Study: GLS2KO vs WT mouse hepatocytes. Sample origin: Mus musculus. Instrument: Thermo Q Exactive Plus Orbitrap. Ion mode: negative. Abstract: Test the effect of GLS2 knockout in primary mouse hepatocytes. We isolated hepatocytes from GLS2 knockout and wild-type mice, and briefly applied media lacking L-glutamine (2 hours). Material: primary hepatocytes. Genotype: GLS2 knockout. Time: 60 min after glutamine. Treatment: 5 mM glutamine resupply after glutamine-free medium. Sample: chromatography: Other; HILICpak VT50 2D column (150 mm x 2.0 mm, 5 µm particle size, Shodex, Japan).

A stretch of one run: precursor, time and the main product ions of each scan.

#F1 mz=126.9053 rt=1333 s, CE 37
# m/z  Relative
126.9054  100

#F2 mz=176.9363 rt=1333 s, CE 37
# m/z  Relative
78.9593  100
158.9260  22
176.9366  20

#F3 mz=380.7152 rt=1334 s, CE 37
# m/z  Relative
126.9054  100
380.7158  14

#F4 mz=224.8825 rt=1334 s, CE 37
# m/z  Relative
126.9054  100

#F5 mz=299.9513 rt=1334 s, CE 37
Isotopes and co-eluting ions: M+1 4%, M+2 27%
# m/z  Relative
98.9493  100
126.9054  4

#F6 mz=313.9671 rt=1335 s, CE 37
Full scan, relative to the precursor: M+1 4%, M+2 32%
# m/z  Relative
98.9493  100
126.9053  37

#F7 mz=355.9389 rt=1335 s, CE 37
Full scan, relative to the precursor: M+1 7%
# m/z  Relative
126.9054  100

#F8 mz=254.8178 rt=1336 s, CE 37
# m/z  Relative
126.9052  100
254.8179  11

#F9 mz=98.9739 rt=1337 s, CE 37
# m/z  Relative
80.9634  24
82.9542  100

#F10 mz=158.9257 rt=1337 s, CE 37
# m/z  Relative
78.9592  100
158.9258  95

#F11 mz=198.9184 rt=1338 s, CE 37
# m/z  Relative
78.9593  100
198.9192  5

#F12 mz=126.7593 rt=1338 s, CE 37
# m/z  Relative
126.9053  100
127.0499  1

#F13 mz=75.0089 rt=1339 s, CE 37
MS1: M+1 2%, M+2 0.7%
# m/z  Relative
72.9933  8
75.0089  100

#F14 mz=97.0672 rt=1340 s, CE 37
# m/z  Relative
78.9592  100

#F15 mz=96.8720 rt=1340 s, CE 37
# m/z  Relative
78.9592  100

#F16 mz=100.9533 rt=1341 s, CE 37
# m/z  Relative
84.9514  100

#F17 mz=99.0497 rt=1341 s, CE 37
# m/z  Relative
78.9593  11
80.9636  26
82.9545  100
99.0482  18

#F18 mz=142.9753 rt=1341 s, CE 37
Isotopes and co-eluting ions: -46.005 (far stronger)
# m/z  Relative
51.5680  99
77.7072  79
79.6606  92
108.7422  85
121.3730  94
125.6030  90
127.3863  77
137.9322  100

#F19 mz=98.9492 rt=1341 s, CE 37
# m/z  Relative
80.9635  1
82.9544  4
98.9493  100

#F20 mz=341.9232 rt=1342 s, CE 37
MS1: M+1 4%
# m/z  Relative
126.9054  100

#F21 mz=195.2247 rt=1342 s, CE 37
# m/z  Relative
78.9592  38
96.9698  100
158.9257  3
176.9364  10

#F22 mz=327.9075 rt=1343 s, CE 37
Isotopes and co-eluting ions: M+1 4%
# m/z  Relative
126.9053  100

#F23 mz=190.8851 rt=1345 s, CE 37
# m/z  Relative
72.2230  9
97.4724  2
105.8001  2
132.5004  2
144.6911  2
147.5231  2
163.4418  2
174.8902  27
190.8853  100

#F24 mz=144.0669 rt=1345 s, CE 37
# m/z  Relative
58.0297  100
99.8661  64
102.0564  78
134.8580  73

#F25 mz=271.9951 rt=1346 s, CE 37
# m/z  Relative
52.8214  5
63.2423  5
63.6430  5
67.6306  5
95.2831  5
95.4085  6
98.7259  5
98.9491  100
102.0562  87
115.2062  7
174.0777  73
200.6589  7

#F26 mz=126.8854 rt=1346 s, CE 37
# m/z  Relative
126.9052  100
127.0498  1

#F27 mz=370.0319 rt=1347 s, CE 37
# m/z  Relative
97.9159  7
102.0558  24
126.9053  100
174.0774  45
183.9125  7
203.1649  7
329.3168  8

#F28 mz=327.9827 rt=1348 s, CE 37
# m/z  Relative
126.9053  100

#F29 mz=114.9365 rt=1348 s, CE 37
# m/z  Relative
56.0159  11
71.0136  11
71.9716  8
71.9752  22
114.9364  100

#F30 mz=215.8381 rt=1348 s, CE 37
# m/z  Relative
60.4645  4
74.7544  4
77.6635  4
126.9054  52
215.8383  100

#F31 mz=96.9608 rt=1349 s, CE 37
# m/z  Relative
78.9592  100

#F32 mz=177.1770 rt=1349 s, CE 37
# m/z  Relative
78.9592  100
158.9258  22

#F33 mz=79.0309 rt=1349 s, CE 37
# m/z  Relative
62.9641  95
79.0288  100

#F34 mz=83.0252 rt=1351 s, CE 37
# m/z  Relative
65.0165  8
72.3981  12
83.0252  100

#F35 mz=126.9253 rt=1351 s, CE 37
# m/z  Relative
126.9053  100

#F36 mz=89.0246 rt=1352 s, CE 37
# m/z  Relative
52.0418  84
60.8750  87
81.3321  100

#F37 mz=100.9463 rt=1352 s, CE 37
# m/z  Relative
84.9514  5
100.9463  100

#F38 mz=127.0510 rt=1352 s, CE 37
# m/z  Relative
126.9053  100
127.0497  1

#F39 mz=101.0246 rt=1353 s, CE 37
# m/z  Relative
84.9514  100

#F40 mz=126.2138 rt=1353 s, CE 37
# m/z  Relative
51.8005  40
52.9388  43
70.7694  43
72.3987  75
84.6507  48
92.2413  46
126.2122  100

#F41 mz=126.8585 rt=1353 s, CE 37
# m/z  Relative
126.9054  100
127.0486  1

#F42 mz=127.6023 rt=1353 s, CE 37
# m/z  Relative
69.9044  100
92.8474  75
96.4787  80

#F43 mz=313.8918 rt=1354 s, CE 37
# m/z  Relative
73.0062  2
98.9493  100
126.9053  27

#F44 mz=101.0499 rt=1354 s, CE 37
# m/z  Relative
84.9513  100
101.0480  13

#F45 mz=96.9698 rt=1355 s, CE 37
# m/z  Relative
78.9592  100
96.9698  12

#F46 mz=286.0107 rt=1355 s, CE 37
# m/z  Relative
64.7147  6
94.3547  5
98.9493  100
105.9086  6
201.6000  6
203.2790  7
220.7696  7

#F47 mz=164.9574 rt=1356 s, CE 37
# m/z  Relative
78.9592  40
96.9697  100
121.0297  10

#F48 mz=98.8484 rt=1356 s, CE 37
# m/z  Relative
80.9634  20
82.9543  100

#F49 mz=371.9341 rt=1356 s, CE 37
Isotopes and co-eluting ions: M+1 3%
# m/z  Relative
83.4631  5
109.5015  5
121.9623  4
126.9054  100
135.5039  5
187.0940  5
301.6088  5

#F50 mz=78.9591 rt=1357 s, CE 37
# m/z  Relative
62.9641  1
78.9592  100

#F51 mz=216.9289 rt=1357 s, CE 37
# m/z  Relative
78.9593  60
96.9698  100
198.9184  12

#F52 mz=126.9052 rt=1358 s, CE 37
# m/z  Relative
126.9053  100

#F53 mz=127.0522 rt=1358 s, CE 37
# m/z  Relative
126.9051  100

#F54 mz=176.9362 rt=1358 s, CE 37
# m/z  Relative
78.9591  100
158.9257  23
176.9363  24

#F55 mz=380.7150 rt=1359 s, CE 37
# m/z  Relative
126.9052  100
380.7152  13

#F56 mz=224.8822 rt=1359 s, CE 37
# m/z  Relative
126.9053  100

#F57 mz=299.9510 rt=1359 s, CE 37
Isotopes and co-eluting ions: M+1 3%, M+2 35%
# m/z  Relative
98.9492  100
126.9052  3

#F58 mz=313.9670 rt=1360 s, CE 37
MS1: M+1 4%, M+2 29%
# m/z  Relative
71.0574  7
71.0617  3
98.9492  100
126.9051  24

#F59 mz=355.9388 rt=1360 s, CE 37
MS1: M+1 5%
# m/z  Relative
126.9053  100

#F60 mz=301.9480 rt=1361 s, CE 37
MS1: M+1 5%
# m/z  Relative
72.3013  3
72.3047  3
89.8758  3
99.3491  2
100.9463  100
120.8453  3

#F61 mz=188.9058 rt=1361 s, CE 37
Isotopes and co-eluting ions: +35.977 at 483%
# m/z  Relative
55.4146  35
55.9601  45
67.4253  35
72.3984  61
95.7862  41
126.9052  100
176.4266  38

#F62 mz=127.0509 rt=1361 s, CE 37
# m/z  Relative
126.9054  100

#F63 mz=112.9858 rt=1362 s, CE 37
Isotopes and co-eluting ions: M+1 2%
# m/z  Relative
50.7861  10
68.9960  100
73.0698  14
82.5366  9

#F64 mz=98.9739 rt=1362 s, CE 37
# m/z  Relative
80.9635  20
82.9544  100

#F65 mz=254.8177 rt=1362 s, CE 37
# m/z  Relative
126.9053  100
254.8179  13

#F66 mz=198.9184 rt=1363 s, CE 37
# m/z  Relative
78.9592  100
198.9187  2

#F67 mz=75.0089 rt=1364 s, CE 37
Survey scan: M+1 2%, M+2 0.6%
# m/z  Relative
72.9933  5
75.0090  100

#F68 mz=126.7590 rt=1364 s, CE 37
# m/z  Relative
126.9055  100
127.0499  1

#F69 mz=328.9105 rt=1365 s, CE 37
# m/z  Relative
72.4481  2
126.9053  100

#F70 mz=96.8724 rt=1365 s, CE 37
# m/z  Relative
78.9591  100

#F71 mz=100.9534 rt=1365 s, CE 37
# m/z  Relative
84.9514  100

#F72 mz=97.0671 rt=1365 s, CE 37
# m/z  Relative
78.9592  100

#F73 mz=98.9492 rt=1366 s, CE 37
# m/z  Relative
80.9634  1
82.9544  4
98.9493  100

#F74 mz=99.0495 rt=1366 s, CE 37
# m/z  Relative
80.9634  14
82.9543  100
